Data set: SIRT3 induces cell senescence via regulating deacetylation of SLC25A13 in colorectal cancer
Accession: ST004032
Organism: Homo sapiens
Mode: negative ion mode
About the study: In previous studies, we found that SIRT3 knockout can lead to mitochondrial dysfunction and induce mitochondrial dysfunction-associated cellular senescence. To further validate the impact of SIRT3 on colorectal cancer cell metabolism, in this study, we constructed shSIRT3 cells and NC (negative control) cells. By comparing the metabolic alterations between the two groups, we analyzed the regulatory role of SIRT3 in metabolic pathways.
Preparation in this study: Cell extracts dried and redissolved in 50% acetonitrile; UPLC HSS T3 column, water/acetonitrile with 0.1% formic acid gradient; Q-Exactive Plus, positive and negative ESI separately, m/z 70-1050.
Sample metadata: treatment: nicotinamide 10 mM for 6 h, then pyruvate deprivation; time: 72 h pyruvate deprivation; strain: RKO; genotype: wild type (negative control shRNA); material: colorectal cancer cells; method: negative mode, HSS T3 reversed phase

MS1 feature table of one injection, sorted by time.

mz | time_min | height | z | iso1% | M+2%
190.0705 | 0.91 | 1.1e6 | - | - | -
334.0061 | 0.91 | 1.1e6 | - | - | -
243.9649 | 0.91 | 1.0e6 | - | - | -
277.0317 | 0.91 | 9.4e5 | - | - | -
510.7135 | 0.91 | 9.3e5 | - | - | -
238.0084 | 0.91 | 9.3e5 | - | - | -
405.8992 | 0.91 | 8.6e5 | - | - | -
375.8862 | 0.91 | 7.6e5 | - | - | -
251.9879 | 0.91 | 7.1e5 | - | - | -
193.0337 | 0.91 | 6.5e5 | - | - | -
312.0242 | 0.91 | 5.0e5 | - | - | -
170.9004 | 0.92 | 2.1e6 | - | - | -
164.0369 | 0.92 | 2.1e6 | - | - | -
259.9694 | 0.92 | 1.7e6 | - | - | -
244.0214 | 0.92 | 1.7e6 | - | - | -
394.7964 | 0.92 | 1.6e6 | - | - | -
510.7609 | 0.92 | 1.2e6 | - | - | -
247.0556 | 0.92 | 1.2e6 | - | - | -
312.8597 | 0.92 | 1.2e6 | - | - | -
290.8600 | 0.92 | 1.2e6 | - | - | -
406.7766 | 0.92 | 1.1e6 | - | - | -
138.9128 | 0.92 | 1.0e6 | - | - | -
374.9379 | 0.92 | 9.8e5 | - | - | -
237.9872 | 0.92 | 9.8e5 | - | - | -
350.8151 | 0.92 | 9.3e5 | - | - | -
318.9766 | 0.92 | 8.9e5 | - | - | -
532.7429 | 0.92 | 8.9e5 | - | - | -
131.0807 | 0.92 | 8.5e5 | - | - | -
534.7398 | 0.92 | 8.3e5 | - | - | -
376.9352 | 0.92 | 6.6e5 | - | - | -
230.8565 | 0.92 | 6.2e5 | - | - | -
344.8699 | 0.92 | 5.2e5 | - | - | -
434.8623 | 0.93 | 2.0e6 | - | - | -
454.7997 | 0.93 | 2.0e6 | - | - | -
310.8624 | 0.93 | 1.9e6 | - | - | -
474.7843 | 0.93 | 1.7e6 | - | - | -
378.9797 | 0.93 | 1.7e6 | - | - | -
256.8753 | 0.93 | 1.7e6 | - | - | -
259.8069 | 0.93 | 1.5e6 | - | - | -
512.7578 | 0.93 | 1.4e6 | - | - | -
232.9009 | 0.93 | 1.1e6 | - | - | -
436.9381 | 0.93 | 1.1e6 | - | - | -
416.8260 | 0.93 | 1.0e6 | - | - | -
296.8678 | 0.93 | 1.0e6 | - | - | -
408.7717 | 0.93 | 9.7e5 | - | - | -
572.7606 | 0.93 | 9.2e5 | - | - | -
348.9693 | 0.93 | 9.1e5 | - | - | -
576.8025 | 0.93 | 8.5e5 | - | - | -
172.8976 | 0.93 | 8.4e5 | - | - | -
292.9222 | 0.93 | 8.1e5 | - | - | -
410.8179 | 0.93 | 8.1e5 | - | - | -
258.0371 | 0.93 | 7.8e5 | - | - | -
352.8597 | 0.93 | 7.7e5 | - | - | -
257.0555 | 0.93 | 7.7e5 | - | - | -
326.9874 | 0.93 | 7.6e5 | - | - | -
570.7163 | 0.93 | 7.5e5 | - | - | -
498.9384 | 0.93 | 7.2e5 | - | - | -
494.8966 | 0.93 | 5.6e5 | - | - | -
206.9660 | 0.95 | 2.1e6 | - | - | -
257.8099 | 0.95 | 1.7e6 | - | - | -
356.9979 | 0.95 | 1.3e6 | - | - | -
98.9719 | 0.95 | 1.1e6 | - | - | -
412.8805 | 0.95 | 1.1e6 | - | - | -
254.9009 | 0.95 | 9.5e5 | - | - | -
330.0582 | 0.95 | 9.3e5 | - | - | -
286.9327 | 0.95 | 8.2e5 | - | - | -
318.8756 | 0.95 | 8.1e5 | - | - | -
346.9901 | 0.95 | 6.0e5 | - | - | -
594.7432 | 0.95 | 5.3e5 | - | - | -
344.9275 | 0.95 | 4.4e5 | - | - | -
410.7703 | 0.95 | 4.1e5 | - | - | -
296.0140 | 0.96 | 2.1e6 | - | - | -
346.0706 | 0.96 | 1.4e6 | - | - | -
306.0398 | 0.96 | 8.5e5 | - | - | -
84.9493 | 0.96 | 8.4e5 | - | - | -
266.0867 | 0.98 | 2.1e6 | - | - | -
179.0544 | 0.98 | 1.8e6 | - | - | -
260.0876 | 0.98 | 1.7e6 | - | - | -
274.0323 | 0.98 | 1.3e6 | - | - | -
379.0810 | 0.98 | 1.2e6 | - | - | -
220.0812 | 0.98 | 7.2e5 | - | - | -
119.0330 | 0.98 | 6.7e5 | - | - | -
188.0191 | 0.99 | 2.1e6 | - | - | -
380.0015 | 0.99 | 2.0e6 | - | - | -
382.9825 | 0.99 | 1.8e6 | - | - | -
824.0078 | 0.99 | 1.6e6 | - | - | -
655.1065 | 0.99 | 1.6e6 | - | - | -
162.9762 | 0.99 | 1.3e6 | - | - | -
696.0414 | 0.99 | 1.2e6 | - | - | -
283.0505 | 0.99 | 1.2e6 | - | - | -
307.9784 | 0.99 | 1.2e6 | - | - | -
347.9962 | 0.99 | 1.1e6 | - | - | -
132.0106 | 0.99 | 1.1e6 | - | - | -
306.0483 | 0.99 | 1.0e6 | - | - | -
343.9547 | 0.99 | 9.7e5 | - | - | -
391.0151 | 0.99 | 9.7e5 | - | - | -
245.9781 | 0.99 | 9.6e5 | - | - | -
601.0066 | 0.99 | 9.3e5 | - | - | -
341.0374 | 0.99 | 9.2e5 | - | - | -
268.9587 | 0.99 | 8.9e5 | - | - | -
